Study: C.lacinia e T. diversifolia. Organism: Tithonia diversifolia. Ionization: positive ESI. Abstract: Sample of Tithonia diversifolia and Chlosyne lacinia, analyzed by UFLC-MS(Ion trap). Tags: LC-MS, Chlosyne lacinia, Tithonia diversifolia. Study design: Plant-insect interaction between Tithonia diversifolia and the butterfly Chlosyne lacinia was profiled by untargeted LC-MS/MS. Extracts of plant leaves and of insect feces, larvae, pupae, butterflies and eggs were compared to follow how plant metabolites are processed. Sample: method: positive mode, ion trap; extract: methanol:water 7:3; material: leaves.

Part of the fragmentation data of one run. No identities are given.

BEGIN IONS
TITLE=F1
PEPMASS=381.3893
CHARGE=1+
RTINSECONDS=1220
173.2117 230
181.1682 203
197.1894 399
201.1660 249
215.2137 827
217.2073 218
225.1671 320
243.1605 999
261.1719 899
275.2025 633
END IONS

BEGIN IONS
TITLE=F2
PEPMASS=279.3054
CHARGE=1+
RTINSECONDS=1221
149.1013 467
152.1482 21
191.1500 19
201.1484 174
204.2322 45
205.1115 239
219.1526 999
223.0821 40
242.2731 27
243.2583 28
END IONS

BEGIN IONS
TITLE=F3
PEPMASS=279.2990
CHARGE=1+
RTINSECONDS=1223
135.1781 35
149.1359 540
158.1166 26
172.2108 49
191.1482 54
201.1081 329
205.0995 234
219.1056 999
261.0616 30
261.2712 29
END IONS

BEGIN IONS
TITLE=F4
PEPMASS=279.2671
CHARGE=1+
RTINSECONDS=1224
149.0945 803
167.1170 36
197.1790 30
201.1277 298
205.1035 220
219.1367 999
242.3037 13
251.9615 38
261.0231 54
END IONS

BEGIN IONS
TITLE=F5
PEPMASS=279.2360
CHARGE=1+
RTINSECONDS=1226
136.1479 32
149.1050 622
163.0541 29
167.1170 39
172.9915 18
201.0997 62
204.8039 48
205.1257 183
219.1742 999
223.1790 34
END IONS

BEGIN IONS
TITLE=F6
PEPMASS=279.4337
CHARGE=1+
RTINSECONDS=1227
149.1124 199
183.1007 23
191.0859 18
201.1245 225
205.1767 114
219.1392 999
220.1025 15
223.1242 18
243.2980 15
261.2456 17
END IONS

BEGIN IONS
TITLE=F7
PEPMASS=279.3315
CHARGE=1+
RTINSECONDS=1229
149.1307 494
162.1171 18
191.1167 39
196.1795 17
201.1079 73
204.8371 39
205.1219 186
219.1278 999
243.3009 52
261.1799 29
END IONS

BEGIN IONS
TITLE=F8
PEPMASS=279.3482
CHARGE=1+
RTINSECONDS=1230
149.1405 397
159.0570 20
179.0862 19
185.2109 28
201.1012 99
205.1596 106
219.0987 999
237.9610 29
251.2112 17
260.2731 28
END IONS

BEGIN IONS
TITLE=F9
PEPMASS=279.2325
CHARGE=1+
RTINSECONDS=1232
149.1158 420
173.0471 20
201.1520 262
205.0764 108
205.2546 47
219.1197 999
221.0462 40
237.2104 20
243.2108 21
261.0933 19
END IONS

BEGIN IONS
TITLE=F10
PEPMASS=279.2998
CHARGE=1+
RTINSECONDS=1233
149.1216 275
173.1171 13
201.1484 122
205.1361 162
219.1157 999
223.2103 20
END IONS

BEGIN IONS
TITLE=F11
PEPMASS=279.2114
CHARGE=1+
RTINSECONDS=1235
149.1103 685
167.2105 29
183.1171 48
195.1794 37
201.0901 140
203.7894 28
205.0189 307
205.1657 44
219.1560 999
261.1838 11
END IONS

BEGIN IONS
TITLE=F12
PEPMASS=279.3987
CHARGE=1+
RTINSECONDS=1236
149.1324 280
173.1483 17
187.2108 15
191.1346 34
201.1157 201
205.1283 126
205.2298 16
219.1323 999
223.1043 63
261.1501 16
END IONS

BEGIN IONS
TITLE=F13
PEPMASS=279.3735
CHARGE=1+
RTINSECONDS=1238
149.0819 237
167.0623 24
201.1510 186
202.1792 13
204.8799 61
205.1616 126
219.1190 999
220.1795 39
237.2420 35
275.9920 44
END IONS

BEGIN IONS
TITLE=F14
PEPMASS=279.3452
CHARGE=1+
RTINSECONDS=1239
121.1482 25
149.1328 302
165.1480 15
201.1382 235
205.0609 143
219.1386 999
END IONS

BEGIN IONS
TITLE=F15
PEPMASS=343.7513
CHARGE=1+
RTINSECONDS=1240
191.2332 59
193.2384 26
211.2098 24
215.2517 35
251.2538 22
271.3254 221
289.3052 239
307.3223 646
325.3689 999
326.3792 31
END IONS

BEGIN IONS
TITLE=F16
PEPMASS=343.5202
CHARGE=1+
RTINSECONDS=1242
149.1966 87
189.2176 59
207.2388 48
215.1621 61
237.2275 52
265.3152 282
271.3114 395
289.3439 357
307.3502 757
325.3717 999
END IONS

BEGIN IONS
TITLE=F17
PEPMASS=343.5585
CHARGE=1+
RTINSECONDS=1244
131.1168 68
136.9752 64
175.2106 69
191.1512 99
201.1947 61
237.2035 73
289.3488 497
307.3389 999
308.2532 72
325.3397 992
END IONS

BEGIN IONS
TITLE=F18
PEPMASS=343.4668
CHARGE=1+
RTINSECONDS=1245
173.1319 72
175.2171 61
181.1333 37
187.2232 69
189.1962 46
195.1635 35
237.2490 49
289.3082 372
307.3504 898
325.3579 999
END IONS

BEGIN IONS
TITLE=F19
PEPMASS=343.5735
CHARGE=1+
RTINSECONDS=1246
131.1320 61
159.1281 46
175.1839 64
181.1787 49
195.1862 69
233.2612 31
271.2885 149
289.3587 480
307.3518 982
325.3592 999
END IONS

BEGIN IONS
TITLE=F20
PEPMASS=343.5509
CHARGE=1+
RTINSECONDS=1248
129.0908 109
187.2361 82
189.2144 99
191.2306 86
193.1342 49
201.2132 119
207.0770 44
289.3598 486
307.3499 996
325.3319 999
END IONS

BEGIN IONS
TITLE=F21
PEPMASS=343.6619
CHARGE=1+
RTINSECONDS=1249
133.1731 172
139.0840 51
205.2172 49
229.1483 56
265.3224 442
289.3194 224
307.3290 999
325.3518 984
326.3163 37
327.2087 45
END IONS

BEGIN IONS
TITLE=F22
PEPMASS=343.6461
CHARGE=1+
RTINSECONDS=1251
163.1951 123
173.1900 57
175.1606 101
215.2405 80
217.2732 56
248.3045 48
271.3387 196
289.2582 239
307.3120 937
325.3306 999
END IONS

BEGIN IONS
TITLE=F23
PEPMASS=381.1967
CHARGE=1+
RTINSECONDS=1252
161.1629 177
169.1425 172
181.1801 248
199.1694 132
215.1593 500
225.1926 293
243.1572 999
261.1794 303
275.1101 173
293.2192 140
END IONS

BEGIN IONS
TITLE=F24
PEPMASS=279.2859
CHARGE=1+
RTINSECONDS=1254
131.1171 44
149.1180 683
167.1487 12
171.2109 19
186.1793 40
201.1301 326
205.1355 160
215.1480 48
219.1109 999
253.9295 42
END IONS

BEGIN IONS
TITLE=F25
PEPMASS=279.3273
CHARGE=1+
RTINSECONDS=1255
149.1111 652
163.2107 29
201.1065 240
205.1186 344
207.1482 26
219.1641 999
223.2108 29
237.1479 38
251.1795 26
261.2294 45
END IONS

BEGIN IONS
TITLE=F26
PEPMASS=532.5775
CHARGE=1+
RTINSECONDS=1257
173.2249 33
243.2687 54
335.3330 139
353.3300 466
369.3550 18
405.2709 22
443.4690 25
461.3263 34
479.3359 26
497.4108 999
END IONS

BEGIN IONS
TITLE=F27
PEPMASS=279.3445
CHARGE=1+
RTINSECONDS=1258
131.1168 58
149.1356 690
200.7729 21
201.0993 146
203.8668 42
205.1524 216
209.2602 43
219.1208 999
223.1482 30
261.2731 23
END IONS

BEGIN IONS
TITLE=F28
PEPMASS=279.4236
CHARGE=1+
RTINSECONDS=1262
131.1457 19
141.0858 17
143.1797 17
149.1336 399
173.1631 47
191.1595 34
201.1493 153
205.1300 242
219.1294 999
223.2731 22
END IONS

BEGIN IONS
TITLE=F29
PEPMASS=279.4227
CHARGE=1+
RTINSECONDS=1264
137.1838 35
145.1169 29
149.1362 649
167.0019 53
201.0820 169
205.1307 288
206.1169 50
219.1492 999
223.2233 37
261.2734 46
END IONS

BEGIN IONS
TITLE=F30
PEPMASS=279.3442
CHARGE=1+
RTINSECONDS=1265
149.0940 399
169.1169 34
197.2108 38
201.1118 202
205.1611 172
215.2729 20
219.1511 999
237.2732 43
243.1942 31
261.2607 52
END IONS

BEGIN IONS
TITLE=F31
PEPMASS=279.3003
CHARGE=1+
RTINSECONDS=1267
149.0890 358
173.1483 27
201.1262 170
205.1169 165
215.2126 43
219.1265 999
220.0545 41
243.1324 46
247.1795 51
264.2420 47
END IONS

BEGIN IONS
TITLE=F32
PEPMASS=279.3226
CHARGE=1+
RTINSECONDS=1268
149.1335 551
165.2107 27
179.1170 29
191.0662 21
201.1275 148
205.1304 169
219.1151 999
220.2735 33
243.2107 35
261.1837 38
END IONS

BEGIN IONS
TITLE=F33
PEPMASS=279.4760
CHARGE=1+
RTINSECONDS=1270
149.1046 270
174.2106 34
201.1199 173
203.9631 11
205.1701 292
215.1897 20
219.1666 999
223.0542 16
261.1621 39
END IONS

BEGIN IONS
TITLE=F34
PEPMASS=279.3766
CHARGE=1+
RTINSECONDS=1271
95.1166 29
149.1279 528
201.1363 241
205.1426 189
215.2421 67
219.1079 999
223.0855 22
225.2099 13
261.1359 87
END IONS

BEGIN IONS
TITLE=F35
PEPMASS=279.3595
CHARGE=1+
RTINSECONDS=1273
149.1618 357
165.1479 27
167.1169 24
173.1471 25
191.0858 26
201.0998 304
205.1663 179
215.1797 20
219.1536 999
223.2420 65
END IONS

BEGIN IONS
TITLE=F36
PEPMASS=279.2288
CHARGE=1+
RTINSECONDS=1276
149.0991 251
167.1797 21
169.2106 20
191.0580 24
201.0310 104
201.2319 28
205.0918 148
219.1604 999
223.0854 22
250.2112 20
END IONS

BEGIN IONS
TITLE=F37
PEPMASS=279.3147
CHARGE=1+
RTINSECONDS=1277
149.0866 401
197.1164 35
201.1329 113
205.1968 117
219.0995 999
243.2732 41
END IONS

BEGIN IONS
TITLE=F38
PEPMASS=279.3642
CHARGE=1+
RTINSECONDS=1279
149.1258 321
173.0394 60
179.1483 23
191.2127 18
201.0616 156
204.8417 53
205.1763 225
219.1279 999
233.2109 34
243.1730 62
END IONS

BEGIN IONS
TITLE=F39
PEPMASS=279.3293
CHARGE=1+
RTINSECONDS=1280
149.1185 456
161.1479 27
201.1686 194
204.2419 13
205.1586 189
219.1767 999
233.0858 18
250.9297 16
261.0588 46
261.2934 20
END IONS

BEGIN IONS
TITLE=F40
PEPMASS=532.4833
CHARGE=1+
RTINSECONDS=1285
229.1712 37
243.2590 185
261.2854 238
263.3312 29
297.1793 26
335.3338 228
353.3392 999
461.2815 32
497.4074 161
515.3688 46
END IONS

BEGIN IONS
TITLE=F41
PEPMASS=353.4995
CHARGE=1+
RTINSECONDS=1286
123.1448 59
229.1664 80
243.2368 477
245.2722 61
261.3134 999
263.2786 59
279.3414 108
293.3063 47
317.3326 75
335.3217 181
END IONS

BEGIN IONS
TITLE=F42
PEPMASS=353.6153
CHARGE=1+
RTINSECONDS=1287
133.1321 45
173.1357 118
187.1843 56
193.1812 47
229.1702 48
243.2824 558
261.3231 999
263.3167 79
279.2807 92
335.3162 202
END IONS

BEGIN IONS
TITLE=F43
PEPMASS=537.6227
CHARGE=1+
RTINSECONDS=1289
185.1792 59
259.2732 175
317.2419 93
375.3116 999
376.3183 94
460.3046 93
481.2353 10
519.3360 31
END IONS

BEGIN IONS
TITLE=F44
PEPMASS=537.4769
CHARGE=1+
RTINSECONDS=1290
185.1164 58
259.0874 999
289.2103 175
372.2417 93
375.4215 695
376.3666 315
410.3360 98
417.3647 35
475.4298 201
520.5535 79
END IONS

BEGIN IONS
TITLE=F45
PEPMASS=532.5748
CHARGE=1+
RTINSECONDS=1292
149.1968 26
187.1779 56
263.3130 46
313.2733 37
335.3628 306
353.3074 999
372.0238 32
479.3702 32
497.3737 250
515.3036 63
END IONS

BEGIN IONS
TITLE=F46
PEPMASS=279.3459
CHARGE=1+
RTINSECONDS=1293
145.1480 26
149.0758 321
167.1483 24
173.2110 12
185.1790 26
201.1608 220
205.1528 197
215.0228 27
219.1347 999
END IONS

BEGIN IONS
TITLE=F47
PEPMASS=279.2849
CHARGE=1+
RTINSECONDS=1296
149.1084 581
173.1792 18
201.0905 137
202.1483 28
205.0966 319
215.2732 20
219.1456 999
223.0546 33
243.1796 54
261.1477 24
END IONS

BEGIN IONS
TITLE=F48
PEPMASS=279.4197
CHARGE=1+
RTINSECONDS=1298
121.1483 59
149.1478 579
163.1482 30
201.2223 194
205.1558 135
219.1342 999
233.1483 24
243.2733 21
251.1847 11
261.0860 38
END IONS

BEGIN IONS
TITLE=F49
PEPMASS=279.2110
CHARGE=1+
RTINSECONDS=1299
134.1167 51
149.1454 846
200.9592 138
201.1742 21
205.1686 592
217.2415 16
219.1343 999
221.2729 25
260.0856 124
261.1010 62
END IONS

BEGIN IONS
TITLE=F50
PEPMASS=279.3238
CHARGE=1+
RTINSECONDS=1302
149.1711 303
187.1798 12
201.1004 132
205.1223 256
219.0973 999
233.2921 23
243.1170 14
261.2106 45
END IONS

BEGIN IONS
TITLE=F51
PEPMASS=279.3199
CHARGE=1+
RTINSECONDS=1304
149.1077 735
167.1483 35
201.0833 266
202.0855 47
205.1257 494
219.1353 999
237.9921 65
247.3041 23
END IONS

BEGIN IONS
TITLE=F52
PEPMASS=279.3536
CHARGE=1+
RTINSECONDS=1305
149.1263 475
173.0642 38
191.1479 23
201.1075 113
205.1717 77
219.1527 999
243.2106 33
250.9640 19
261.1631 36
END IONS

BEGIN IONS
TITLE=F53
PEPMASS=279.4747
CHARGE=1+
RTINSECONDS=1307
149.0910 327
191.1502 20
201.1327 245
205.1623 109
219.1393 999
221.2730 34
233.1170 46
242.2110 16
243.1068 59
261.1484 44
END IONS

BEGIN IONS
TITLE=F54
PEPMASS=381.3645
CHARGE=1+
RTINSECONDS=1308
173.2224 259
181.1989 192
197.1956 454
199.2014 193
215.1930 701
225.1028 407
243.1771 999
261.1884 617
275.1865 250
279.1654 162
END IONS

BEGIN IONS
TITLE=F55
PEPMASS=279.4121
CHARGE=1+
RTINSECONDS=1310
149.1146 388
159.1481 32
191.0842 17
197.0880 11
201.0987 192
205.1134 80
219.1355 999
233.2105 29
235.0913 17
261.2556 29
END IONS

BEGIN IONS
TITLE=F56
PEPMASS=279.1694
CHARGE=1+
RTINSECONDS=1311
149.1081 605
173.2105 55
191.2422 22
201.1539 196
205.1446 251
215.2420 58
219.1313 999
242.1482 42
243.2202 127
261.0887 21
END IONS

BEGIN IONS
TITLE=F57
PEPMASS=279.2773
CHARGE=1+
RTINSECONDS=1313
149.1126 423
167.1796 18
191.1166 12
201.1739 156
205.1299 169
219.1303 999
232.2424 25
243.3044 21
255.9916 17
261.1138 43
END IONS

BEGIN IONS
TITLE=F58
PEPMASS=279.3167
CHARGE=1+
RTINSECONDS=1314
149.1296 410
197.2137 36
201.1169 204
205.1362 279
219.1391 999
220.2416 25
232.1795 16
235.1799 10
261.1833 30
END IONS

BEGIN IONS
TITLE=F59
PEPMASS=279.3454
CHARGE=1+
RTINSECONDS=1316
149.1128 622
159.1483 23
191.0094 32
201.1343 257
205.1543 175
219.1260 999
225.1482 42
233.2105 33
237.2107 27
260.2105 36
END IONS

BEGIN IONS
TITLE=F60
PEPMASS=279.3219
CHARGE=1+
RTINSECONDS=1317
149.1048 523
167.0506 25
185.1480 25
201.1846 237
205.1339 213
215.2109 19
219.1297 999
243.0857 24
261.2551 36
END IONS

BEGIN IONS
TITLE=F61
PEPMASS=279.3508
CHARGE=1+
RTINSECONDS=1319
146.1790 32
149.1189 551
191.0544 24
195.2109 32
201.1173 209
205.0025 134
205.1720 56
219.1614 999
223.2106 22
243.1478 29
END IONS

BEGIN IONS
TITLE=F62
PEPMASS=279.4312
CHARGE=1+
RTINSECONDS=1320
149.1254 503
173.1795 43
201.0822 165
204.8021 43
205.1367 168
215.2106 35
219.1577 999
223.1608 53
243.1494 95
261.1165 42
END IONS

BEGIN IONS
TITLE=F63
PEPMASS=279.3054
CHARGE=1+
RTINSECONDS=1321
149.1142 491
155.1168 24
168.0232 26
173.0539 13
201.0866 312
205.1216 174
219.1465 999
223.1165 28
243.2489 54
261.2418 40
END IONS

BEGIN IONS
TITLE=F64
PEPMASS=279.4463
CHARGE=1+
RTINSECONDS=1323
149.1030 147
163.2105 58
173.2011 15
201.0963 159
205.0277 120
215.1477 14
219.1243 999
231.2416 20
255.9926 30
260.9922 24
END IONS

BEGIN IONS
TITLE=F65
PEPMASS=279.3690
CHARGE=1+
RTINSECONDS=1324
149.1286 444
167.1793 15
177.1482 45
187.1792 11
201.1337 294
205.1331 164
219.1282 999
221.0234 26
223.1798 10
261.1055 26
END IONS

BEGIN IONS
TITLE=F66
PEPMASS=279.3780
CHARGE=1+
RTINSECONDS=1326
149.1455 472
163.1171 19
167.0544 32
191.2106 18
201.1238 159
205.1366 110
217.0855 16
219.1226 999
223.2050 33
242.9917 13
END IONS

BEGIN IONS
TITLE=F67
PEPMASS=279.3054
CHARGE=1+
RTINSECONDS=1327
149.1265 553
175.1795 42
191.2391 26
201.0797 216
201.2340 44
205.1451 410
219.1536 999
223.1728 45
243.1791 63
261.2610 74
END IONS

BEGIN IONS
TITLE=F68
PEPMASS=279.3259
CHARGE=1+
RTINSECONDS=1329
149.1294 235
171.1795 37
185.1487 14
201.0906 188
201.2160 28
205.1445 127
215.2419 24
219.1172 999
249.2109 13
261.1795 17
END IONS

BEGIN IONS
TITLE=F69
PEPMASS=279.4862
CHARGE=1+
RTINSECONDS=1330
149.1015 187
167.0860 15
201.1094 168
204.7922 34
205.1065 184
219.1147 999
236.1483 19
261.1308 20
END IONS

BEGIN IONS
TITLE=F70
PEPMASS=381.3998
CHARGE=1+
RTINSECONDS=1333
181.1456 239
187.1773 169
197.1280 402
199.2238 215
201.1806 252
215.1728 501
225.1674 183
243.1691 653
261.1945 999
275.2105 215
END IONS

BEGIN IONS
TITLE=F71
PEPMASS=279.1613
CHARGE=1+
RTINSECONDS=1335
149.1101 465
175.1169 45
190.8739 39
197.1792 44
201.2116 113
205.1120 217
219.1451 999
223.0131 31
233.2040 19
245.3045 76
END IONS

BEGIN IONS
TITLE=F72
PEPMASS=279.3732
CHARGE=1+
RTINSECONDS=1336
147.0537 12
149.1370 466
189.9602 11
201.1404 181
205.1043 147
219.1279 999
243.1753 32
END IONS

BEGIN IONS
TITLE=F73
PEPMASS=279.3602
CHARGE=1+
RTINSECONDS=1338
149.1203 338
199.2332 20
201.1316 90
205.0860 260
215.1993 45
219.1395 999
237.0851 15
243.2307 39
END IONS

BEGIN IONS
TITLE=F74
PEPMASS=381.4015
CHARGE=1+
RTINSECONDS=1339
169.1953 158
181.1712 248
197.1773 333
199.2249 269
201.1284 176
215.1975 811
225.1877 356
243.1846 999
261.2049 847
275.2318 373
END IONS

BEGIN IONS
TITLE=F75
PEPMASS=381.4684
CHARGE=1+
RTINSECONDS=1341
197.1626 323
199.2154 247
201.1685 267
215.1690 640
225.1698 274
243.1378 999
247.2273 193
261.1488 849
275.1673 217
293.2479 298
END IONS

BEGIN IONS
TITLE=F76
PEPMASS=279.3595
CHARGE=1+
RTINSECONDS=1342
149.1019 482
187.0855 43
201.1026 114
205.0506 288
205.2419 75
215.1618 67
219.1077 999
223.1818 48
225.0856 39
261.1170 29
END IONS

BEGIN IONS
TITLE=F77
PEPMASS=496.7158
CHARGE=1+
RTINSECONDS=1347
184.1749 282
419.4091 36
478.4353 999
479.4173 150
479.5793 18
END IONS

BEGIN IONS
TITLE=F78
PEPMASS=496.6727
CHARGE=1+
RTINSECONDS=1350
184.1847 235
185.1794 40
296.3671 36
419.4011 40
420.3675 11
478.4477 999
479.4098 203
END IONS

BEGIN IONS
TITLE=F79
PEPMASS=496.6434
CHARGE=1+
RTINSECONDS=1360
184.1743 362
258.1171 19
478.4082 999
478.7230 47
479.3851 144
END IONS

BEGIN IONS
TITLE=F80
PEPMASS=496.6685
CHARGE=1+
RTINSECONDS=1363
184.1906 444
185.0858 22
422.0860 33
450.1790 14
476.2420 18
478.4146 999
479.3504 127
479.5146 33
END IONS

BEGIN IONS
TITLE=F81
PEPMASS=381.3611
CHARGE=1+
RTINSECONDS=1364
169.1998 273
171.2159 210
179.1695 204
181.1781 400
197.1954 290
215.1609 494
225.1967 371
243.1610 999
261.1713 842
275.2256 353
END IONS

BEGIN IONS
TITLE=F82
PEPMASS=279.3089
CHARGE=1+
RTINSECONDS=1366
149.0882 389
179.1480 29
201.0578 58
201.2146 28
205.1323 223
215.2109 40
219.1215 999
220.1594 54
223.2105 35
260.2732 40
END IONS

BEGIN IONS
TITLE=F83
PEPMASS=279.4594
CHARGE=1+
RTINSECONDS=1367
149.1441 289
201.1173 146
205.1337 94
207.2108 20
213.1477 12
219.1360 999
220.2108 11
223.1166 13
END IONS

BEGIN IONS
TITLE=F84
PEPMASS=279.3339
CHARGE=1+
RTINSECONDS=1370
149.1302 225
173.1483 34
175.1483 23
201.1553 220
205.1323 177
219.1026 999
220.2420 38
243.0543 34
261.0546 23
261.2813 21
END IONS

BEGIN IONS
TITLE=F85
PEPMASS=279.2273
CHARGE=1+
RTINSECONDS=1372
149.0943 381
190.0886 45
201.1041 137
205.1481 333
219.1277 999
220.1478 15
223.2382 22
237.2731 32
256.0543 13
260.0853 16
END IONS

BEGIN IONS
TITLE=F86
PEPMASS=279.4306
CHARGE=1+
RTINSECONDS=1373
149.1512 388
159.0853 17
177.2111 12
197.1479 26
201.2069 139
205.1422 135
219.1121 999
223.2106 29
233.1166 28
END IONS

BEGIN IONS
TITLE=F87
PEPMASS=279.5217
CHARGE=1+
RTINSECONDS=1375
149.1032 139
201.1143 265
205.1389 65
215.0860 12
219.1441 999
220.1798 15
243.1481 14
261.3042 15
END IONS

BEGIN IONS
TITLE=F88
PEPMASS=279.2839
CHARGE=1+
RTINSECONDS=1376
149.1085 694
193.2105 54
201.1248 339
204.1171 53
205.0776 198
219.1735 999
235.1483 60
255.9610 68
260.2979 74
261.1480 105
END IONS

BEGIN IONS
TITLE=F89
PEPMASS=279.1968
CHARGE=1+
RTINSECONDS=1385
149.1192 496
153.1170 24
201.1549 344
204.2104 28
205.1528 153
219.1261 999
235.1793 58
251.2420 50
260.2102 15
261.0228 27
END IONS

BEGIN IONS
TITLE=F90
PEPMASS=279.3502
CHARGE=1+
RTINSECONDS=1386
81.0860 22
149.0658 464
161.2101 16
201.1032 320
205.1362 214
215.0858 46
219.1431 999
220.1481 66
243.1170 38
251.1482 51
END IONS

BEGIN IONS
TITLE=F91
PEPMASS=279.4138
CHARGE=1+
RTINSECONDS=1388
149.1376 340
201.1501 250
202.1791 24
205.1381 199
219.1430 999
237.2418 24
END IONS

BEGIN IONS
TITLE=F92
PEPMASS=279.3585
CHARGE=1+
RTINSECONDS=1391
149.1239 385
178.2109 41
179.1167 26
201.1422 137
205.1648 211
219.1198 999
223.2416 24
251.2419 41
256.0858 21
261.0995 59
END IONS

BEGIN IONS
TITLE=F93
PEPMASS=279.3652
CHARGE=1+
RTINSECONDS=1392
149.1601 283
167.2107 33
187.2106 39
201.1544 143
204.9119 114
205.1666 130
215.2103 25
219.1464 999
261.2214 25
262.2109 42
END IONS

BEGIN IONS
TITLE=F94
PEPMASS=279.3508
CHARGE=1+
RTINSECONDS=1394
149.1321 306
167.0616 43
175.0858 28
201.1304 167
205.0590 127
215.1789 30
219.1199 999
223.2295 47
233.0230 35
243.1960 66
END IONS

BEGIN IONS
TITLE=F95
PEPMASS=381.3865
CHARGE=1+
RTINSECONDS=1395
181.1649 266
197.1762 639
199.1982 278
201.2129 259
215.1745 755
225.1867 413
243.1525 999
261.2137 747
275.1873 489
279.1821 264
END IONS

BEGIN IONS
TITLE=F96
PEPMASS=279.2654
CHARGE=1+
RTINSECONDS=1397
149.1082 454
152.1791 33
167.0858 46
172.2103 18
197.0540 21
201.1155 175
205.1622 155
219.1363 999
222.0856 18
251.1480 21
END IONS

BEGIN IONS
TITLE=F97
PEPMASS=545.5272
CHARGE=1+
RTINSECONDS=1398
301.3712 111
335.3264 73
417.3773 140
435.4207 206
453.1784 58
453.4398 87
471.4449 141
509.4281 53
527.4578 999
527.6576 118
END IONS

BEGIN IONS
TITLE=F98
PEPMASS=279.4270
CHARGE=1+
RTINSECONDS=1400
149.0762 417
166.9920 23
201.1266 93
205.1515 206
219.1216 999
243.1793 61
END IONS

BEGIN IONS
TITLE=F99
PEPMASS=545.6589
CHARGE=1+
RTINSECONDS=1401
283.1796 58
301.2924 76
317.3354 67
335.3297 55
417.3999 52
435.4505 118
453.3967 175
471.3935 153
509.4989 71
527.4518 999
END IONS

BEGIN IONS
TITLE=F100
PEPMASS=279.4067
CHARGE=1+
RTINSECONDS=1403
149.0887 126
168.1877 15
185.1483 34
201.0929 118
205.1367 168
213.2106 27
219.1394 999
221.2422 12
243.0230 18
261.2383 62
END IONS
